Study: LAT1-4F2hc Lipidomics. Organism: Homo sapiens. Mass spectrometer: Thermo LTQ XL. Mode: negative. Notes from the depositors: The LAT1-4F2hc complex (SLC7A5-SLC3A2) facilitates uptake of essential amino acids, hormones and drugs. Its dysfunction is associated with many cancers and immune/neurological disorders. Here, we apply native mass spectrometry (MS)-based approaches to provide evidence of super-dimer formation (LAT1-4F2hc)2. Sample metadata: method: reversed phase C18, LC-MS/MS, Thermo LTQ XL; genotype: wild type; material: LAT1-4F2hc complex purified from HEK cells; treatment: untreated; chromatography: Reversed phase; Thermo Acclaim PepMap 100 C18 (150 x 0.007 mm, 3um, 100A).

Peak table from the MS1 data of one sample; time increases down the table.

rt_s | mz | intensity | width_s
1210 | 724.523 | 8.0e5 | 31
1210 | 768.547 | 5.2e5 | 51
1210 | 1530.133 | 3.7e5 | 31
1210 | 1532.139 | 1.5e5 | 50
1210 | 1512.117 | 6.9e4 | 30
1219 | 832.601 | 4.6e6 | 30
1219 | 887.557 | 4.3e6 | 30
1219 | 858.615 | 1.1e6 | 30
1219 | 822.572 | 1.0e6 | 30
1219 | 900.583 | 7.3e5 | 30
1219 | 890.555 | 3.0e5 | 30
1219 | 848.583 | 2.2e5 | 22
1219 | 750.536 | 1.9e5 | 24
1219 | 926.598 | 1.6e5 | 22
1219 | 955.541 | 1.6e5 | 30
1219 | 945.512 | 1.2e5 | 30
1219 | 1677.165 | 1.2e5 | 22
1219 | 821.547 | 1.1e5 | 30
1219 | 1546.083 | 7.4e4 | 64
1219 | 948.510 | 6.9e4 | 42
1219 | 913.569 | 6.6e4 | 30
1226 | 775.543 | 3.0e6 | 50
1226 | 801.557 | 9.5e5 | 20
1226 | 1488.122 | 5.2e5 | 29
1226 | 1514.135 | 2.9e5 | 29
1226 | 1490.127 | 2.3e5 | 37
1226 | 1651.153 | 9.7e4 | 29
1226 | 1612.072 | 6.1e4 | 20
1232 | 863.558 | 9.0e6 | 27
1232 | 700.524 | 8.6e6 | 27
1232 | 726.539 | 3.6e6 | 27
1232 | 768.509 | 8.2e5 | 27
1232 | 758.480 | 6.3e5 | 27
1232 | 571.492 | 5.5e5 | 27
1232 | 1428.066 | 5.3e5 | 27
1232 | 794.523 | 3.4e5 | 20
1232 | 1450.048 | 3.1e5 | 27
1232 | 784.494 | 2.7e5 | 34
1232 | 931.541 | 2.2e5 | 27
1232 | 1588.071 | 1.9e5 | 27
